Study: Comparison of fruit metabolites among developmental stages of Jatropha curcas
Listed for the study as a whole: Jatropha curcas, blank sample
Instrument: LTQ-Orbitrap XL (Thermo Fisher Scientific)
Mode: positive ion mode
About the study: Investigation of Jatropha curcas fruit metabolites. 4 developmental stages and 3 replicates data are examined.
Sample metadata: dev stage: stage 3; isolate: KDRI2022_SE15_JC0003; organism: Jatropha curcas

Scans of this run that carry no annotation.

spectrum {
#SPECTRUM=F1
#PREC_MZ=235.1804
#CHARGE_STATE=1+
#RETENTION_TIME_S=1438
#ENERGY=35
# Product m/z,height
86.021,100
87.063,6
}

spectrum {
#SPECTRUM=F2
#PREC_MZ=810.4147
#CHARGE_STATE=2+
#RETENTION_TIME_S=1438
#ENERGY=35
# Product m/z,height
308.303,2
439.076,2
456.195,2
666.118,11
680.067,44
681.125,10
722.695,14
728.101,4
736.578,100
737.588,23
787.738,8
788.625,9
793.597,6
801.752,27
802.570,7
994.472,5
1065.428,7
1066.429,3
1164.424,17
1165.463,11
1166.579,3
1221.550,7
1222.547,4
}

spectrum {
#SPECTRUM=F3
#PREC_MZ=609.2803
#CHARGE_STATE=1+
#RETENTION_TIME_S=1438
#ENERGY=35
# Product m/z,height
174.206,2
192.248,3
195.114,19
196.183,5
224.220,2
236.138,9
237.270,3
337.220,3
348.255,2
365.198,9
366.247,14
368.220,8
369.245,10
397.212,63
398.228,100
405.145,2
434.111,3
435.178,3
436.285,11
437.177,12
448.214,73
449.234,98
577.245,6
578.283,38
592.267,5
593.256,3
}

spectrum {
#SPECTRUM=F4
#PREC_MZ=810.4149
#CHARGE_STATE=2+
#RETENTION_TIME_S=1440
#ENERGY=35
# Product m/z,height
308.297,4
439.204,2
456.248,4
538.129,2
555.237,3
666.032,15
667.024,6
671.457,2
680.031,75
681.045,16
682.116,2
722.706,22
723.669,4
727.871,6
728.864,3
736.383,100
737.154,96
780.280,2
787.744,8
788.432,20
789.558,3
793.178,6
794.042,6
801.411,8
802.018,33
994.388,5
995.482,3
1065.464,13
1066.491,6
1163.909,3
1164.523,28
1165.492,19
1166.452,7
1221.497,11
1222.574,7
1223.534,3
}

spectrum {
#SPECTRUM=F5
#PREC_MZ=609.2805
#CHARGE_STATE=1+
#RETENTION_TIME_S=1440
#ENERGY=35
# Product m/z,height
174.193,3
195.084,19
196.083,7
224.203,3
236.179,9
237.192,3
337.305,3
365.252,8
366.245,14
368.255,9
369.191,11
397.216,66
398.251,97
414.253,3
434.257,3
435.388,4
436.286,11
437.218,12
448.229,73
449.210,100
561.298,2
577.252,6
578.310,42
592.131,6
593.235,3
}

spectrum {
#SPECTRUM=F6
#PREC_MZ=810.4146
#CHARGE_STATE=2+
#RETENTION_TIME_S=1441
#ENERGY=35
# Product m/z,height
308.215,3
439.159,2
456.138,2
555.272,2
666.081,12
667.034,3
679.754,27
680.527,29
681.563,4
722.645,14
723.573,2
727.724,3
728.482,3
736.586,100
737.618,16
787.891,11
788.617,6
793.222,6
793.981,3
801.729,14
994.417,5
995.455,3
1065.430,7
1066.505,4
1164.475,20
1165.510,12
1166.524,5
1221.434,7
1222.481,5
}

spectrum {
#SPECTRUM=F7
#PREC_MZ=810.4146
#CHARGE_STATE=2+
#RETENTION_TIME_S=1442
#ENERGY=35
# Product m/z,height
308.192,5
439.162,2
456.174,4
538.043,3
555.188,3
665.977,21
666.941,4
680.069,76
680.883,10
681.552,6
722.650,17
723.499,6
728.092,5
736.312,80
737.005,100
738.032,10
788.096,26
789.062,7
792.729,2
793.749,13
801.817,42
802.499,8
994.398,6
995.332,3
1065.369,12
1066.411,7
1067.307,3
1164.402,29
1165.513,22
1166.516,6
1221.563,10
1222.460,9
1223.491,4
1358.587,2
1359.628,3
}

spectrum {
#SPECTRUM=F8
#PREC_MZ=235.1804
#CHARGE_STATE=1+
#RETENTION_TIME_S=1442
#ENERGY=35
# Product m/z,height
86.040,100
217.063,3
}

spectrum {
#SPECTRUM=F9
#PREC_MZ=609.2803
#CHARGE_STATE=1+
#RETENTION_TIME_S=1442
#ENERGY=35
# Product m/z,height
174.193,3
192.215,2
195.041,16
196.156,5
224.186,3
236.149,7
237.202,4
337.156,3
365.241,8
366.258,13
368.264,8
369.229,11
381.243,2
397.230,54
398.181,100
434.312,2
435.356,4
436.224,9
437.226,11
448.227,58
449.272,96
561.221,3
578.131,39
592.360,4
593.306,2
}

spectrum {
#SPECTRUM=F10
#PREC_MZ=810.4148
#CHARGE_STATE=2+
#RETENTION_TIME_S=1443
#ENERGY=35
# Product m/z,height
308.211,4
439.133,4
456.261,3
538.336,3
666.073,24
666.991,3
679.792,47
680.530,46
681.454,4
682.227,3
722.615,22
723.607,8
727.442,4
728.164,6
736.341,100
736.948,70
737.589,28
787.863,14
788.598,16
793.107,9
794.072,6
801.248,4
801.863,18
802.609,3
994.358,7
995.387,4
1065.470,15
1066.480,6
1067.456,3
1164.468,33
1165.465,20
1166.486,8
1221.557,14
1222.551,8
1223.521,3
1358.505,3
}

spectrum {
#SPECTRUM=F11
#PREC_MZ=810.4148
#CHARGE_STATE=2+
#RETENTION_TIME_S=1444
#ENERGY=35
# Product m/z,height
308.193,2
666.058,8
667.025,3
680.073,44
681.145,9
722.629,12
728.017,3
736.602,100
737.544,19
787.844,9
788.526,9
793.093,4
794.176,2
801.448,3
802.084,25
994.429,4
1065.438,7
1066.487,4
1164.473,16
1165.479,11
1166.490,4
1221.536,8
1222.593,4
}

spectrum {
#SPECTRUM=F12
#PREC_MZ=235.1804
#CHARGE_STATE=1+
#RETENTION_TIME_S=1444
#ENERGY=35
# Product m/z,height
86.044,100
87.058,6
217.193,2
}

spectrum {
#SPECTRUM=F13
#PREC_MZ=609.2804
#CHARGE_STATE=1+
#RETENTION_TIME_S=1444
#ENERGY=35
# Product m/z,height
174.213,3
192.154,2
195.037,18
196.147,7
224.198,2
236.139,8
237.226,3
336.320,2
337.146,2
365.262,9
366.257,12
368.231,11
369.275,8
381.269,2
397.247,63
398.243,100
405.254,2
434.365,4
435.425,3
436.201,12
437.273,15
448.243,78
449.241,95
577.116,7
578.292,36
591.673,2
592.360,4
593.315,4
}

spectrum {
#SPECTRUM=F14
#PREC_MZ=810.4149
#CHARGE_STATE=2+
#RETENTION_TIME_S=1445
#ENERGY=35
# Product m/z,height
308.181,4
421.212,2
439.193,3
456.187,3
538.227,3
665.863,13
666.552,12
671.669,3
680.074,85
680.925,14
681.559,5
682.650,2
722.645,22
723.659,6
727.236,3
728.196,6
729.198,3
736.353,100
737.157,92
787.866,17
788.506,13
789.241,4
793.213,10
794.040,7
801.731,22
802.454,4
994.417,8
995.494,3
1065.467,14
1066.441,7
1164.434,34
1165.509,16
1166.600,7
1221.557,15
1222.547,9
1223.499,3
}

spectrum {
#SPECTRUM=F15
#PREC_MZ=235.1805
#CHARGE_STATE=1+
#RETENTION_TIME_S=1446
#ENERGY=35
# Product m/z,height
86.051,100
}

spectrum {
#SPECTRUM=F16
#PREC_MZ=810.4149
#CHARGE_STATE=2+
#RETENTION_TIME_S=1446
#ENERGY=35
# Product m/z,height
308.151,5
456.147,5
538.341,3
555.270,3
666.108,20
667.188,5
671.625,3
679.859,38
680.510,45
681.468,5
722.619,19
723.591,5
727.623,4
728.536,4
736.362,100
737.082,91
738.120,8
780.560,2
787.758,13
788.535,16
793.240,6
794.101,5
801.714,36
802.466,12
994.452,5
995.465,4
1065.489,14
1066.461,5
1067.471,2
1164.482,29
1165.483,16
1166.523,5
1167.633,2
1221.503,11
1222.558,9
1223.712,3
}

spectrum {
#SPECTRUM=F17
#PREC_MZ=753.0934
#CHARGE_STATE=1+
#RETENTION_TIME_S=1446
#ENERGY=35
# Product m/z,height
233.091,3
235.084,4
244.932,4
247.027,26
261.021,33
273.081,9
275.034,7
279.158,7
299.187,3
301.083,9
319.034,20
325.060,5
329.009,4
337.041,100
353.248,4
355.246,3
365.157,6
370.937,3
379.034,5
381.035,6
383.158,6
399.017,4
403.053,12
409.031,2
417.077,4
427.016,23
445.101,60
463.081,8
488.964,5
564.873,2
582.554,7
583.165,9
601.041,3
615.048,5
633.047,3
734.961,6
}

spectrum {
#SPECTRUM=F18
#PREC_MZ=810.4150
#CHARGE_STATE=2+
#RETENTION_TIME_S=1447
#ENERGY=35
# Product m/z,height
308.195,4
439.142,3
456.225,3
538.291,3
657.388,2
666.057,21
667.100,4
671.388,2
679.789,49
680.474,48
681.599,5
722.599,23
723.551,5
727.562,5
728.266,4
736.396,100
737.130,100
780.271,3
788.231,31
793.174,8
793.897,5
801.894,24
994.370,7
995.404,3
1065.435,12
1066.423,9
1067.468,2
1164.435,33
1165.509,18
1166.443,5
1221.464,14
1222.479,8
1223.560,3
1358.649,3
}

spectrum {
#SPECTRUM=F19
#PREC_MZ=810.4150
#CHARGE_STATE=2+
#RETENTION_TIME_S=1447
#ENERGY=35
# Product m/z,height
308.286,3
666.100,11
667.101,3
679.867,28
680.520,27
681.556,4
722.396,6
723.132,8
727.776,3
736.607,100
737.427,18
738.094,6
788.064,17
789.230,3
792.782,2
793.640,5
801.400,4
802.060,26
994.444,4
1065.430,7
1066.464,6
1164.438,18
1165.513,12
1166.501,4
1221.500,7
1222.469,4
}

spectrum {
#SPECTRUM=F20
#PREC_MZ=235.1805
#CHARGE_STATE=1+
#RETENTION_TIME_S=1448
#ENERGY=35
# Product m/z,height
86.036,100
87.088,6
}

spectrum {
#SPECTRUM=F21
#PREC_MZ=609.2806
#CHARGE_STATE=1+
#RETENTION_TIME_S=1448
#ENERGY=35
# Product m/z,height
195.084,18
196.135,8
224.133,3
236.183,6
237.276,4
336.306,2
337.244,3
365.286,8
366.211,14
368.209,9
369.155,10
380.061,2
381.245,2
397.244,62
398.210,100
435.195,3
436.198,9
437.278,13
448.330,78
449.271,86
561.322,2
578.131,45
592.295,4
593.231,4
}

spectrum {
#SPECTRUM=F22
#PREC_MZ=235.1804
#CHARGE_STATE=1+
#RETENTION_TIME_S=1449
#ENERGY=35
# Product m/z,height
86.050,100
87.120,6
}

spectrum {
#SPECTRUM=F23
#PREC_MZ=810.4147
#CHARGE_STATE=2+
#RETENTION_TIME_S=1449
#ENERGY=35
# Product m/z,height
308.297,2
456.288,3
666.091,14
680.022,45
680.990,12
722.797,12
728.184,4
736.612,100
737.614,18
788.068,13
789.061,4
793.040,4
793.950,3
801.763,23
802.527,9
994.365,4
1065.411,7
1066.433,6
1163.841,2
1164.448,14
1165.420,11
1166.440,5
1221.548,6
1222.575,4
1223.568,2
}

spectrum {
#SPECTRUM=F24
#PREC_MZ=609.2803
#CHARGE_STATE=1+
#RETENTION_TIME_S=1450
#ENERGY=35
# Product m/z,height
174.102,4
192.226,2
195.026,14
196.146,7
224.165,3
236.139,8
237.250,3
349.220,2
365.253,7
366.204,13
368.279,7
369.215,8
397.235,62
398.186,100
405.246,2
434.204,4
435.366,3
436.242,10
437.194,11
448.367,76
449.226,83
561.278,2
577.183,5
578.264,35
592.367,3
593.230,4
}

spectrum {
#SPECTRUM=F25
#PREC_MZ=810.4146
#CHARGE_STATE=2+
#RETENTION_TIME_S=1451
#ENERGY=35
# Product m/z,height
308.207,5
439.041,4
456.447,3
538.232,2
626.356,2
666.079,22
666.928,4
671.641,3
679.806,44
680.551,51
681.470,5
722.606,21
723.598,5
727.837,8
728.736,2
736.323,100
737.063,99
787.847,16
788.587,15
789.331,4
793.120,9
794.057,6
795.343,3
801.480,8
802.211,14
994.400,6
995.417,4
1065.463,14
1066.476,6
1164.450,32
1165.471,17
1166.465,6
1221.485,13
1222.474,8
1223.574,4
1359.602,2
}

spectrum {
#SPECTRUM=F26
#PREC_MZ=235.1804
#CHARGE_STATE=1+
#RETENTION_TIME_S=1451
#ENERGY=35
# Product m/z,height
86.035,100
}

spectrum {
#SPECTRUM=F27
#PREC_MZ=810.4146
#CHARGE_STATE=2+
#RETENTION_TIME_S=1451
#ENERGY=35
# Product m/z,height
308.160,4
439.179,3
456.514,3
538.178,4
665.867,12
666.544,11
680.029,79
681.049,21
722.423,15
723.174,11
727.683,4
728.594,3
736.383,91
737.113,100
780.369,3
788.054,23
789.093,9
793.188,9
794.177,5
801.317,5
801.994,48
994.411,7
995.472,3
1065.421,13
1066.468,7
1067.445,2
1136.540,2
1164.404,28
1165.461,21
1166.514,7
1221.591,11
1222.535,8
1223.435,3
1358.347,2
}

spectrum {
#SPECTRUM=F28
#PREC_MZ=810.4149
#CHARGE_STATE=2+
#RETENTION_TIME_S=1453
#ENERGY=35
# Product m/z,height
308.132,2
456.146,2
666.032,10
666.915,4
679.832,25
680.599,30
722.662,13
723.702,4
727.922,3
736.628,100
737.600,16
788.115,17
789.014,4
793.568,5
801.813,22
802.597,7
994.385,4
995.453,2
1065.406,6
1066.514,4
1164.435,18
1165.487,11
1166.493,4
1221.422,6
1222.546,5
}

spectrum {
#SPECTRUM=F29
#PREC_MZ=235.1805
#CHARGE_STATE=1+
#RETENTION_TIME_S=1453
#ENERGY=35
# Product m/z,height
86.071,100
87.047,5
}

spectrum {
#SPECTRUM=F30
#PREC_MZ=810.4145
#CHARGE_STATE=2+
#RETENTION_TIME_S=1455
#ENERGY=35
# Product m/z,height
308.314,4
439.132,3
456.185,3
538.365,3
626.327,2
665.791,10
666.515,11
680.073,75
681.108,16
682.062,2
722.682,20
723.520,4
728.008,5
728.875,2
736.330,85
737.059,100
738.021,10
788.103,22
788.971,5
792.611,2
793.245,7
793.997,6
801.819,43
802.498,8
994.451,7
995.406,4
1065.417,13
1066.418,7
1136.576,3
1164.434,32
1165.513,16
1166.468,7
1221.560,13
1222.591,7
1223.498,4
1358.435,3
}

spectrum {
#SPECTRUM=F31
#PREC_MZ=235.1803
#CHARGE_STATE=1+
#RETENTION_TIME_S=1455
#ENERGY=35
# Product m/z,height
86.064,100
86.992,5
}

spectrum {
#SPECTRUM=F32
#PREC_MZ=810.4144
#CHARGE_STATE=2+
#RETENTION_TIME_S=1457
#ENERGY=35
# Product m/z,height
308.204,3
331.042,2
456.206,3
665.819,7
666.627,7
679.843,25
680.484,30
681.482,3
722.629,14
723.624,3
727.694,3
736.615,100
737.505,21
788.104,17
789.138,4
793.150,6
801.893,27
994.383,4
1065.439,8
1066.420,4
1067.451,2
1164.375,19
1165.502,13
1166.564,3
1221.520,7
1222.582,5
1223.516,2
}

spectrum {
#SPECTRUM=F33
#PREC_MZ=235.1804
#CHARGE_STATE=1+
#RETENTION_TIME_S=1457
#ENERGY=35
# Product m/z,height
86.054,100
87.143,6
}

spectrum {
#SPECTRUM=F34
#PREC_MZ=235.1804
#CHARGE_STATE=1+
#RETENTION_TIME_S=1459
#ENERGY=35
# Product m/z,height
86.034,100
87.120,6
}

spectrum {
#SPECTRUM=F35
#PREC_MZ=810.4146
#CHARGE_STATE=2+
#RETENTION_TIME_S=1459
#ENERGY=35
# Product m/z,height
308.258,3
330.988,4
337.031,4
349.095,4
456.193,2
457.148,3
555.205,2
666.030,11
666.979,2
679.829,32
680.568,23
681.578,3
722.649,9
723.444,2
727.701,3
728.620,2
736.541,100
737.524,21
738.543,2
788.125,18
789.245,2
793.085,8
794.066,4
801.499,10
802.128,24
994.407,5
1065.402,8
1066.383,4
1067.416,2
1164.485,16
1165.509,12
1166.553,4
1221.447,8
1222.519,5
}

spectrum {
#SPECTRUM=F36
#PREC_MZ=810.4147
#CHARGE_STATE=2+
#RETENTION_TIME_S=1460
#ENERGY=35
# Product m/z,height
331.081,4
337.110,5
349.116,3
457.068,2
665.800,5
666.605,7
679.792,32
680.398,22
681.125,8
722.565,13
723.631,2
727.900,5
736.594,100
737.578,17
788.159,14
789.097,3
793.064,8
794.010,4
801.480,7
802.176,8
994.418,4
995.433,3
1065.479,8
1066.457,4
1164.467,16
1165.546,10
1166.517,3
1221.526,8
1222.523,6
}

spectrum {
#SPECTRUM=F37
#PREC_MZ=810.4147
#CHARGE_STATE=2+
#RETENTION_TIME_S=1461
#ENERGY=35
# Product m/z,height
308.245,3
331.093,7
337.042,5
349.089,4
456.220,4
457.172,3
666.133,12
667.080,3
680.073,50
681.047,10
722.637,13
723.616,4
727.968,5
736.598,100
737.529,22
787.838,9
788.522,12
789.572,2
792.788,5
793.389,5
794.063,4
801.420,5
802.057,28
994.323,4
995.387,3
1065.453,8
1066.436,4
1067.480,2
1164.454,21
1165.465,13
1166.538,5
1221.536,7
1222.573,4
}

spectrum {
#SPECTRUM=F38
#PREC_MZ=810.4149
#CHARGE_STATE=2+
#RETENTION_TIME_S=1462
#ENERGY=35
# Product m/z,height
308.261,2
331.016,5
337.054,5
349.010,3
456.247,3
457.193,3
666.138,11
666.983,4
679.821,24
680.518,33
681.494,4
722.605,11
723.613,2
728.081,2
736.598,100
737.460,12
738.101,4
787.847,9
788.576,8
793.073,7
793.915,4
801.850,17
994.414,4
1065.332,7
1066.448,5
1067.624,2
1164.423,18
1165.472,14
1166.523,3
1221.422,7
1222.432,5
1223.551,3
}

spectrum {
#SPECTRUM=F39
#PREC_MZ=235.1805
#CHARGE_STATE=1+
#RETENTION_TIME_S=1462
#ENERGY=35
# Product m/z,height
86.063,100
87.123,6
}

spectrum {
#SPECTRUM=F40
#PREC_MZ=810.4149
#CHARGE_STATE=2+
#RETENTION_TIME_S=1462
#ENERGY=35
# Product m/z,height
308.259,3
331.086,5
337.069,5
349.139,4
439.110,2
456.237,2
457.084,2
665.851,6
666.602,4
679.760,29
680.522,26
681.494,3
722.649,13
723.644,3
728.553,2
736.593,100
737.530,21
788.046,17
788.966,4
792.736,4
793.362,5
794.127,2
801.420,6
802.021,26
994.418,5
1065.415,8
1066.423,4
1067.442,2
1164.394,18
1165.492,11
1166.527,3
1221.430,7
1222.534,6
}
